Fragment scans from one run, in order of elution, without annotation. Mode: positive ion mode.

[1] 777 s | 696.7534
89.0573,1 133.0841,2 177.1151,3 221.1406,2 243.1523,1 485.2953,1 688.5705,2 688.7441,2 693.8463,1 696.7531,100

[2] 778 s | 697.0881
89.0590,5 133.0838,2 177.1124,2 206.7764,1 221.1215,1 221.1420,4 441.2715,1 507.3065,1 551.3328,1 697.0895,100

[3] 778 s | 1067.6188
738.7697,1 1021.2917,1 1057.3807,1 1065.8057,1 1065.8596,2 1067.6185,100

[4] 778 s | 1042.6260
210.1167,1 263.1475,1 393.2029,1 601.3625,1 961.8306,2 998.8022,1 1034.6177,1 1039.8262,2 1040.5930,2 1042.6263,100

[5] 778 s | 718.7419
287.1445,1 686.2282,1 697.7293,1 703.0433,1 710.1605,2 711.3890,1 715.1219,2 717.0804,2 717.1769,2 718.7424,100

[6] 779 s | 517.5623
89.0596,6 133.0844,5 166.0907,3 177.1137,4 265.1698,3 287.1751,4 331.2041,3 391.2092,2 512.5676,3 517.5632,100

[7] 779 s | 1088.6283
1087.0103,2 1088.6279,100

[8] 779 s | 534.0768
133.0858,2 177.1135,2 243.1534,3 265.1668,6 279.8387,2 287.1784,2 353.2195,2 364.2238,2 375.2221,2 534.0780,100

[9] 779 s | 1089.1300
647.8376,1 1060.6581,1 1087.4863,1 1089.1284,100

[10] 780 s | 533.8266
124.0797,1 133.0860,2 155.1001,2 177.1146,2 199.1286,2 221.1395,3 243.1524,2 265.1667,3 287.1745,2 533.8282,100

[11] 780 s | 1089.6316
507.5869,1 1045.7249,1 1087.7942,1 1089.6315,100

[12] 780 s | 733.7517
157.0970,1 554.7573,1 655.8469,1 671.7231,1 689.6714,2 689.7665,2 709.0920,1 714.4370,2 717.7173,1 733.7523,100

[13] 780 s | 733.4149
177.0825,1 331.1716,1 701.7650,1 713.5561,1 719.0564,1 726.3804,1 727.0908,1 733.4175,100

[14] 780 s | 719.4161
188.1058,2 331.1999,2 668.7271,1 715.0246,1 716.1724,3 716.5465,2 716.5970,2 716.8400,2 717.4403,2 719.4158,100

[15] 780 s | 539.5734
89.0599,5 155.0977,2 221.1416,3 232.1294,2 243.1538,2 265.1647,2 287.1797,2 517.8036,2 528.3069,2 539.5746,100

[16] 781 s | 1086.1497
849.0045,1 948.6844,2 1048.1045,2 1077.5168,1 1083.3590,1 1083.8354,2 1086.1483,100

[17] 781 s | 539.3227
89.0606,2 133.0834,3 166.0897,2 221.1380,3 243.1531,4 265.1645,7 331.2044,3 534.3283,4 534.8199,3 539.3226,100

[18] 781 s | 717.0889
643.1066,2 645.7303,2 672.2618,2 696.7287,4 713.8899,2 714.1560,2 714.2092,2 715.1588,2 715.3778,2 717.0881,100

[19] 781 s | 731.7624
144.0739,2 254.1414,1 711.7429,1 726.7978,1 726.8797,2 727.6569,2 728.5022,2 728.7664,2 729.8965,2 731.7650,100

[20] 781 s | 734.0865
397.1883,1 441.7717,1 454.7805,1 635.2188,1 638.4553,2 657.1467,1 681.5164,2 719.4105,2 729.3799,1 734.0872,100

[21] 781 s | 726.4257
89.0576,2 188.1062,1 309.1710,2 320.1860,1 419.2563,2 707.6247,2 711.7435,1 720.4605,2 723.1815,2 726.4260,100

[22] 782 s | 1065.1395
108.0799,1 310.1892,1 320.1789,2 474.7747,1 893.5131,2 1003.8111,1 1047.3019,1 1056.1223,2 1062.6759,2 1065.1390,100

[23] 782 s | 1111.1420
265.1481,1 882.2544,1 1087.5442,1 1096.3480,1 1106.4775,1 1111.1411,100

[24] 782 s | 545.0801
89.0602,2 133.0872,4 175.0989,2 177.1125,3 199.1272,3 221.1385,4 243.1492,3 265.1651,3 485.3036,2 545.0804,100

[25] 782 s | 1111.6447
1047.9733,2 1079.0887,1 1102.9620,1 1109.0289,2 1109.5638,1 1111.6459,100

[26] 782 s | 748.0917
688.6161,1 711.9122,1 719.0987,2 724.1542,1 733.4030,1 733.7452,1 742.8884,2 745.2332,1 746.1141,2 748.0938,100

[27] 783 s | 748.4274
683.6107,1 711.7917,1 733.4218,1 739.9817,1 742.0928,1 744.6419,1 746.2077,1 746.4474,1 748.4274,100

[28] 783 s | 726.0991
199.1263,3 210.1172,1 617.3708,1 691.6433,2 710.7272,2 720.6076,2 723.2147,2 723.6652,2 724.4452,2 726.1020,100

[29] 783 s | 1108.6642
67.0152,1 232.1235,1 409.2401,1 485.2850,1 1002.6076,1 1007.3565,1 1097.2909,2 1106.4591,2 1107.1262,2 1108.6633,100

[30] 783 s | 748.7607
467.2726,2 627.7776,1 671.1013,1 687.5952,2 716.7485,1 728.4962,2 740.6736,2 746.2618,3 747.0794,2 748.7612,100

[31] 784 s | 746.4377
637.1179,1 726.0920,2 735.4299,2 740.4808,2 740.7539,2 742.4150,2 742.6987,2 743.6920,2 743.7621,2 746.4358,100

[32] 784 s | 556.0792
133.0863,2 232.1274,3 265.1622,2 323.8484,2 323.8766,2 346.2057,2 518.7999,2 545.0508,2 551.3298,2 556.0799,100

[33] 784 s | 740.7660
530.3107,2 646.4873,2 691.8956,2 728.4370,2 736.2979,2 737.5626,2 737.9351,2 738.8344,2 739.1909,2 740.7668,100

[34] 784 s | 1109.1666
90.0618,2 133.0870,2 685.9841,2 752.6518,1 841.0765,2 971.4801,2 1020.1287,2 1065.2072,1 1100.6613,1 1109.1658,100

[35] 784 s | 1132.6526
1092.6083,1 1106.9092,1 1109.9049,1 1132.6519,100

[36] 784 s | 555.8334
89.0608,4 111.0588,1 133.0863,3 177.1120,3 199.1266,1 243.1496,2 309.6907,1 499.9767,1 550.8195,3 555.8370,100

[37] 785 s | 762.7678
221.7832,1 748.5740,2 754.0699,1 754.9559,1 757.1208,1 759.1981,2 759.7902,2 760.1551,2 760.8051,2 762.7692,100

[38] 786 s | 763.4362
319.1841,1 570.7500,2 652.5368,1 689.3081,2 707.3434,1 707.8965,2 748.4126,1 758.1017,2 758.9233,2 763.4362,100

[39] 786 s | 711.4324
133.0844,6 178.1110,3 419.2617,4 485.3014,4 595.3664,3 692.0794,4 704.7318,4 708.8933,4 709.5392,5 711.4328,100

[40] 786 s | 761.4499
89.0613,3 145.0816,2 710.4033,2 741.1008,3 746.3909,2 753.3812,2 755.2775,2 758.9081,2 759.2266,2 761.4490,100

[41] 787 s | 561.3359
89.0677,2 265.1653,2 272.8263,2 287.1777,2 301.8445,2 347.1909,2 434.2590,2 549.2959,2 556.5997,2 561.3302,100

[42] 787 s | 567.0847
102.0682,2 133.0869,1 199.1268,2 243.1527,3 309.1952,1 397.2346,2 485.9636,1 514.6548,2 563.9950,1 567.0909,100

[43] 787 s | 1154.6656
789.9321,1 1154.6667,100

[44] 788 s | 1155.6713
1154.3257,1 1154.5345,2 1154.6556,2 1155.0531,1 1155.1689,100 1155.4203,1 1155.6711,56 1155.9207,1 1156.0593,1 1156.1704,24

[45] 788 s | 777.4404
89.0620,1 447.8997,1 705.7291,1 709.2273,2 712.6141,1 720.2505,2 760.9844,2 762.0597,1 767.8987,2 777.4432,100

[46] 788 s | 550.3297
74.0672,2 207.7857,2 221.1382,2 243.1527,4 331.7097,2 417.9344,2 545.0641,2 545.5655,2 545.8829,2 550.3307,100

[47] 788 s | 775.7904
768.4004,1 768.8138,2 768.9489,2 770.9103,2 772.1414,2 772.8937,1 773.1578,2 773.5246,2 774.2396,2 775.7887,100

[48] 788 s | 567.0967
117.0895,2 133.0857,2 177.1126,5 243.1469,2 265.1407,2 265.1714,2 294.8552,2 434.2541,2 456.2768,2 567.0942,100

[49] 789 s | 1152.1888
232.1234,1 771.4335,1 1069.8993,1 1149.2003,1 1149.8682,1 1150.3019,1 1150.4410,2 1152.1893,100

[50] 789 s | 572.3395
177.1142,5 221.1391,4 287.1815,3 485.2950,3 521.9806,3 546.0777,2 550.3452,3 560.5714,3 568.9669,3 572.3394,100

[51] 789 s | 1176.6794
740.9125,1 1058.2498,2 1153.5469,2 1176.6781,100

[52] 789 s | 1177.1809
738.6725,1 925.7210,1 999.3357,2 1173.1708,2 1173.3278,2 1174.2893,2 1177.1805,100

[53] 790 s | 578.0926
89.0611,2 177.1120,4 221.1438,4 243.1551,3 265.1693,3 331.1897,2 552.0676,2 558.6980,2 567.3359,2 578.0974,100

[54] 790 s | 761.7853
280.1537,3 619.0369,3 681.4451,3 755.3410,3 755.8661,3 758.6509,3 759.1231,3 759.9014,3 760.1017,3 761.7839,100

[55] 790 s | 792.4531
672.1885,2 753.9616,2 776.0554,2 784.5282,2 787.1135,2 788.3702,2 789.3143,2 789.6733,2 790.7972,2 792.4518,100

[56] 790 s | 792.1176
628.6713,2 687.1609,2 730.4750,2 743.2697,2 772.7733,2 787.8539,1 789.2385,2 790.1975,2 790.4275,2 792.1200,100

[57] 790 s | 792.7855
456.4885,1 734.5245,1 741.0492,1 770.0000,2 782.8040,2 790.3939,3 792.7853,100

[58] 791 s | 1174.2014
937.3979,2 1101.1565,1 1117.8041,1 1130.6720,1 1170.5836,2 1172.4626,1 1174.2024,100

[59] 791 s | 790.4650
188.1023,2 292.1791,2 706.6245,2 713.5687,2 762.8295,2 782.1687,2 782.4376,2 784.6308,2 786.6601,2 790.4659,100

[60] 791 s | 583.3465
133.0864,3 199.1301,2 478.2929,3 492.9512,2 508.8498,3 536.9916,2 554.3755,3 572.5385,3 581.6953,3 583.3442,100

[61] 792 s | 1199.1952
1104.8773,1 1141.7915,1 1170.4271,1 1193.5829,1 1197.5785,1 1199.1960,100

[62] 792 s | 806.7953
622.6357,2 798.6863,2 803.5214,2 803.5938,2 803.7636,2 804.1503,2 804.5432,2 804.7861,2 805.1576,2 806.7930,100

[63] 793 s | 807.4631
767.3480,2 798.7925,2 799.1226,2 799.2224,3 801.6754,2 804.8768,2 805.0951,2 805.2055,2 805.2762,3 807.4642,100

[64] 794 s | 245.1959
72.0770,1 209.1706,4 210.1539,2 227.1831,60 245.1944,100

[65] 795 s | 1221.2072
1175.5049,2 1205.3890,1 1215.7653,1 1218.9551,2 1219.3292,2 1221.2074,100

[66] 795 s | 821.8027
762.9017,2 792.5328,2 807.4366,2 816.4565,2 817.8486,2 818.4630,2 819.1943,2 819.7848,2 819.8723,2 821.8038,100

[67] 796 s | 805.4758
512.5465,2 721.2646,3 794.3530,3 800.1076,3 800.4222,3 800.4895,3 802.0351,3 803.3819,3 803.5146,3 805.4780,100

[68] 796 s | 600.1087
133.0831,2 221.1399,3 232.1266,2 243.1453,2 287.1783,3 403.2460,2 529.6288,2 576.0504,2 589.0778,2 600.1091,100

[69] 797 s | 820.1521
701.9079,3 747.0482,3 775.0252,3 781.5508,3 803.8756,3 805.5130,3 811.3086,3 817.8499,3 818.3315,3 820.1520,100

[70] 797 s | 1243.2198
701.9749,2 1086.0112,2 1160.1140,1 1161.9436,3 1191.0636,2 1239.7345,2 1241.4470,3 1241.6047,1 1241.6886,3 1243.2172,100

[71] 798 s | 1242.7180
658.9067,1 1188.7023,1 1234.2223,3 1240.3086,2 1240.6056,1 1242.7183,100

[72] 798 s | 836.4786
797.9437,2 819.1697,2 823.5437,2 827.7661,2 831.6478,2 832.2763,2 832.9255,2 833.8242,2 834.4506,2 836.4796,100

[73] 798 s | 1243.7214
1110.6759,1 1111.8158,1 1228.1947,1 1232.3077,1 1239.4197,1 1240.0988,4 1240.2435,1 1241.9033,1 1241.9763,1 1243.7220,100

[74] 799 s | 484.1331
177.1058,3 316.8547,2 402.2209,4 419.2506,2 457.6689,1 459.2736,1 468.0536,1 468.1652,2 477.7757,2 484.1323,100

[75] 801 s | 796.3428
409.1643,19 410.1664,14 719.0629,1 786.7198,1 791.6627,1 791.9209,1 793.7322,1 794.2069,1 794.3788,1 796.3408,100

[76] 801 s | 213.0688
56.9630,5 57.0323,6 93.0669,4 103.0529,6 121.0636,7 122.0707,2 131.0260,13 153.0388,11 154.9970,3 213.0689,100

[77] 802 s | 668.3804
282.2035,19 409.1642,100 547.1790,7 652.9348,6 658.2113,7 658.8653,6 662.4711,7 665.2532,9 666.0590,7 668.3804,96

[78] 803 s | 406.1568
105.0688,2 123.0689,1 287.0679,1 300.8346,1 346.1252,2 347.9246,1 388.1820,2 389.1877,9 389.8955,1 406.1562,100

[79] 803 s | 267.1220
69.0332,7 83.0497,2 121.0650,30 129.0565,9 147.0666,9 234.9528,3 235.1179,2 251.0716,2 258.0540,3 267.1259,100

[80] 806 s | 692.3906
635.2419,5 667.0309,5 675.8842,5 687.1533,6 688.1564,6 688.8578,5 690.2534,5 690.4089,5 690.5924,11 692.3908,100

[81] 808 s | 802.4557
641.6976,5 775.3785,5 797.0115,6 797.1276,5 799.3292,5 799.4388,6 800.1673,5 800.2629,7 800.7681,6 802.4550,100

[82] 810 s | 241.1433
176.9477,1 208.9478,7 208.9885,2 209.0700,7 209.1517,3 210.1103,1 222.9645,2 223.0304,3 241.1420,100

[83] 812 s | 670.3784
607.4714,5 616.8643,5 649.4492,5 654.8022,5 661.0574,5 661.4714,5 666.6487,5 668.5788,5 668.7643,5 670.3804,100

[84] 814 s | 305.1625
147.0286,6 156.0871,8 185.0821,11 203.0897,8 231.0864,12 259.1537,13 278.1183,6 286.9686,6 288.1683,6 305.1628,100

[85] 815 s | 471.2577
338.8551,4 430.2202,2 439.2326,75 440.1751,2 440.2315,2 446.0076,4 460.2160,2 471.2588,100

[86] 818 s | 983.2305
974.1303,5 975.1710,5 975.8790,5 978.4886,7 978.5838,7 980.9512,10 981.3530,10 981.4224,11 981.4953,11 983.2318,100

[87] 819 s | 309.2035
143.1429,2 221.1383,4 265.1685,2 276.9868,2 277.1335,2 277.9560,2 277.9880,3 279.0818,2 291.1936,2 309.2037,100

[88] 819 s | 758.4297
702.5891,5 707.0498,5 731.3314,6 737.2183,5 755.3905,6 755.8972,5 755.9667,7 756.3499,5 756.7626,5 758.4278,100

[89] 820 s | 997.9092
669.2454,4 772.7524,4 985.3387,4 992.9493,4 994.5119,4 994.9645,4 996.0591,4 996.1085,5 996.2021,6 997.9052,100

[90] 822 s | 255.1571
57.0697,22 139.1508,10 205.0535,7 208.9782,18 219.2134,18 222.8506,7 222.9692,31 237.0788,24 237.9994,24 255.1565,100

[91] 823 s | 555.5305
256.2658,15 257.2635,3 281.2639,4 282.2615,94 555.5298,100

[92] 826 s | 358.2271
144.0319,5 264.1668,4 276.9253,2 282.7619,4 294.2139,2 298.2564,6 310.2096,33 312.2226,100 340.1222,2 358.2265,47

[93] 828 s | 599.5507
73.0286,4 131.0684,3 281.2584,5 282.2617,100 283.2630,4 300.2888,16 326.2868,26 581.5278,3 582.5190,2 599.5549,57

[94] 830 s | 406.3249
132.0830,4 164.1515,3 171.1039,4 256.2646,24 257.2684,5 300.2691,5 300.2908,23 344.2949,18 388.3094,9 406.3302,100

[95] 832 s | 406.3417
87.0450,5 114.0893,7 157.0860,5 190.1420,6 212.2427,8 256.2625,22 300.2908,100 314.2242,8 344.3072,41 388.3252,17

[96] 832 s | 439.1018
89.0595,31 173.1365,19 237.0779,18 277.1051,47 315.1237,30 346.9711,15 361.0016,35 406.9451,36 407.1777,20 439.1054,100

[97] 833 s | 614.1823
73.0374,1 89.0608,3 301.2140,2 345.8696,1 536.7646,2 583.8607,1 591.1189,1 607.9655,5 608.1731,2 614.1829,100

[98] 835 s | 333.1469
56.9631,16 173.1185,15 181.1267,14 193.0357,16 255.1078,52 259.0652,14 271.1409,100 277.0746,12 282.9404,13 315.1340,12

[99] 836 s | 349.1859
178.1356,2 203.1075,7 271.1554,3 316.9492,3 317.1443,4 317.9334,5 333.1547,4 339.9178,5 340.1496,9 349.1882,100

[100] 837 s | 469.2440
62.9845,6 80.0554,6 89.0596,18 211.0961,9 225.1122,7 230.2514,7 267.1221,10 281.1337,9 340.0575,9 469.2423,100

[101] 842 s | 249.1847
105.0655,29 113.0943,17 175.0485,28 183.0682,18 184.9597,12 185.0240,20 189.0236,40 203.0331,10 231.1757,23 249.1858,100

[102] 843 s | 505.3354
390.4615,2 407.1648,2 429.1078,3 488.3121,2 489.2880,2 489.5816,2 498.0017,3 499.3027,3 500.5826,2 505.3363,100

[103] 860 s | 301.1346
57.0694,7 71.0832,13 73.0640,8 83.0838,8 84.9578,6 127.0066,100 173.0099,7 184.0265,9 251.1505,12 255.1268,33

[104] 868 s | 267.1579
69.0712,100 71.0839,50 88.9517,63 119.0876,52 133.0875,82 203.0542,60 216.9992,83 219.1199,55 249.1339,52 267.1597,77

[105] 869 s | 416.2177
119.0851,4 120.0907,10 281.1461,2 296.1197,3 297.1341,2 371.0361,2 379.8622,4 394.9273,1 414.4719,4 416.2156,100

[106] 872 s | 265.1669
89.0569,47 133.0892,13 155.0990,21 177.1101,19 199.1210,11 221.1381,24 232.9763,21 233.1517,11 243.1500,14 265.1689,100

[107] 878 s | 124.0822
58.0412,19 71.0477,6 73.0285,100 80.0533,56 80.0856,2 102.0678,70 115.0742,9

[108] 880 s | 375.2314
243.1500,58 265.1657,26 287.1756,45 287.6886,18 309.1923,23 316.8539,24 331.2087,100 353.2255,18 363.2700,16 375.2284,50

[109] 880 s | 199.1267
89.0606,22 102.0687,14 111.0731,17 111.1143,8 121.0403,11 124.0823,10 133.0851,13 162.9697,9 177.1155,33 199.1274,100

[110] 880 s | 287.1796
89.0618,38 135.0791,13 155.0962,23 177.1119,38 199.1253,73 221.1425,18 243.1519,100 265.1686,39 276.1525,19 287.1768,24

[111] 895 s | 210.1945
67.0161,7 71.0868,8 89.0576,9 125.0959,3 152.1573,2 154.1305,7 166.0909,7 192.1860,13 193.0089,3 210.1941,100

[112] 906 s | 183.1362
126.9641,11 126.9912,1 133.9695,5 150.9895,6 154.9973,24 183.1361,100

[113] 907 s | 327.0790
277.1806,3 294.9098,2 295.0363,3 295.1551,4 295.1898,4 304.6760,5 309.1760,7 309.1989,3 309.2704,3 327.0793,100

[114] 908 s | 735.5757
89.0569,1 184.0747,6 188.1029,2 408.8600,1 650.9067,1 694.0670,3 701.4544,2 706.9211,3 726.0237,1 735.5757,100

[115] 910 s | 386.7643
191.1420,9 254.1438,4 257.1556,16 258.1564,3 295.1982,7 323.2318,3 336.3333,3 355.0689,4 369.1819,4 386.7636,100

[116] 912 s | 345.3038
164.0728,2 240.2342,4 242.2388,7 248.8052,6 300.1740,6 313.1524,6 313.1795,2 317.2955,6 338.1533,3 345.3023,100

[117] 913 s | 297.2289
113.0926,15 167.0710,71 168.0764,100 191.1812,24 209.1893,14 219.2130,16 241.1822,17 264.9140,20 264.9713,16 279.2318,13

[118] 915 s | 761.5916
89.0578,4 227.7884,5 710.5671,4 719.9183,5 729.7858,5 731.5391,5 737.3824,5 758.2223,5 759.4943,5 761.5936,100

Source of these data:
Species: Mus musculus
Acquired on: 6545 Q-TOF LC/MS
Study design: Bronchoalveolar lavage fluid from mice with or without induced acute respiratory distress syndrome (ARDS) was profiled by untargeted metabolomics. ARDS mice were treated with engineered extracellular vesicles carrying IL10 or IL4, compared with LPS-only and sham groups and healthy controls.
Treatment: sham (no EV treatment)
Latitude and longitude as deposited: 40.00 N, 83.02 W
Material: bronchoalveolar lavage fluid
Health: ARDS model
Extract: chloroform-methanol-water (1:3:1)
Project: Metadata upload MSV000089900 -GNPS - Untargeted metabolomics of mice BALF (treatment of ARDS with engineered EVs) (POSITIVE mode)
